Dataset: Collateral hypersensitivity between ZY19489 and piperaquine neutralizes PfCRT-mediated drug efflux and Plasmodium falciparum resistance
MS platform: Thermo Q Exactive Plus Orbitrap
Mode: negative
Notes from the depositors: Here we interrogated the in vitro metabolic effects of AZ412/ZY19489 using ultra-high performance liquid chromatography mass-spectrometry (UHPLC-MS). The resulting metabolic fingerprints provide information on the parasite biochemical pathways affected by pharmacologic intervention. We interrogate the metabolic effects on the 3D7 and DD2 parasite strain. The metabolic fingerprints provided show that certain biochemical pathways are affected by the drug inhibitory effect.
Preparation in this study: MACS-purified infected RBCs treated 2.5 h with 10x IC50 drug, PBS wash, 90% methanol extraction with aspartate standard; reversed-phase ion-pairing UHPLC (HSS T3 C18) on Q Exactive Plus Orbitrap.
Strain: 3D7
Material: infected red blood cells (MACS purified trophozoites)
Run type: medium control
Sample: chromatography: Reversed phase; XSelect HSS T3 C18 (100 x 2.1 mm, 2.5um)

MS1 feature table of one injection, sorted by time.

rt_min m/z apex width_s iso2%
20.04 542.455 6.3e4 9 -
20.05 297.219 4.9e5 7 -
20.05 292.193 4.5e5 5 -
20.05 293.143 1.2e5 5 -
20.05 321.214 1.2e5 5 -
20.05 320.308 9.8e4 5 -
20.05 392.259 8.7e4 16 -
20.06 353.282 7.5e5 6 -
20.06 398.211 5.1e5 5 31
20.06 362.235 4.3e5 6 -
20.06 408.277 3.2e5 7 16
20.06 319.217 3.2e5 6 -
20.06 390.262 2.0e5 5 -
20.06 288.219 2.0e5 7 -
20.06 422.256 1.6e5 16 -
20.06 400.291 9.4e4 13 -
20.06 396.234 6.8e4 3 -
20.06 267.216 6.7e4 9 -
20.06 448.272 6.1e4 38 -
20.07 415.319 7.7e5 15 -
20.07 357.241 4.5e5 6 -
20.07 316.908 4.5e5 5 -
20.07 425.340 2.5e5 7 -
20.07 484.377 2.5e5 6 -
20.07 476.877 2.3e5 5 -
20.07 333.196 2.1e5 6 -
20.07 460.333 1.4e5 6 -
20.07 451.283 1.4e5 41 -
20.07 527.434 1.4e5 3 -
20.07 417.277 1.2e5 64 -
20.07 491.870 9.9e4 3 -
20.07 370.224 9.0e4 8 -
20.07 410.304 6.9e4 7 -
20.07 472.840 6.9e4 2 -
20.07 306.046 6.6e4 12 -
20.07 298.239 6.4e4 3 -
20.07 428.266 6.4e4 6 -
20.07 384.232 6.4e4 2 -
20.08 318.906 5.9e5 5 -
20.08 474.880 2.9e5 5 -
20.08 320.903 2.7e5 5 -
20.08 441.298 2.5e5 9 21
20.08 322.203 1.9e5 12 -
20.08 472.883 1.3e5 4 -
20.08 282.929 1.1e5 3 -
20.08 261.042 1.0e5 32 -
20.08 280.932 1.0e5 3 -
20.08 404.246 9.7e4 28 -
20.08 478.874 8.6e4 3 -
20.08 635.550 8.0e4 4 -
20.08 335.193 7.6e4 3 -
20.08 560.826 7.1e4 2 -
20.08 493.867 7.0e4 2 -
20.09 334.180 3.1e5 8 -
20.09 355.298 2.1e5 6 -
20.09 386.276 7.5e4 9 -
20.10 266.213 3.6e5 28 -
20.10 402.266 3.0e5 6 -
20.10 477.353 1.1e5 5 -
20.10 380.201 6.6e4 3 -
20.10 485.361 6.4e4 6 -
20.11 250.145 3.8e5 9 -
20.11 385.345 2.3e5 6 -
20.11 433.346 2.2e5 13 -
20.11 344.224 2.2e5 11 -
20.11 467.314 1.8e5 25 -
20.11 370.345 1.6e5 6 -
20.11 407.306 1.5e5 13 -
20.11 336.177 1.1e5 10 -
20.11 445.273 6.4e4 11 -
20.11 416.351 6.1e4 3 -
20.11 415.261 6.1e4 4 -
20.12 440.258 4.5e5 11 33
20.12 302.234 4.3e5 5 -
20.12 265.181 3.6e5 5 -
20.12 337.287 2.8e5 6 -
20.12 406.322 2.0e5 6 -
20.12 406.261 1.4e5 24 -
20.12 447.288 1.1e5 64 -
20.12 447.337 9.9e4 16 -
20.12 254.250 8.8e4 4 -
20.12 703.605 8.1e4 5 -
20.12 372.251 6.8e4 5 -
20.12 416.303 6.7e4 4 -
20.13 325.250 4.9e5 6 -
20.13 427.282 4.7e5 11 18
20.13 262.182 3.7e5 6 -
20.13 373.264 2.6e5 9 -
20.13 616.546 1.3e5 7 -
20.13 364.262 1.1e5 6 -
20.13 445.285 8.2e4 67 -
20.13 375.260 7.4e4 4 -
20.13 298.159 7.3e4 4 -
20.14 654.544 2.9e5 4 -
20.14 515.333 1.1e5 4 -
20.14 459.265 9.9e4 17 -
20.14 390.249 9.3e4 3 -
20.14 411.259 6.8e4 9 -
20.14 449.303 6.0e5 19 -
20.14 457.402 5.3e5 13 -
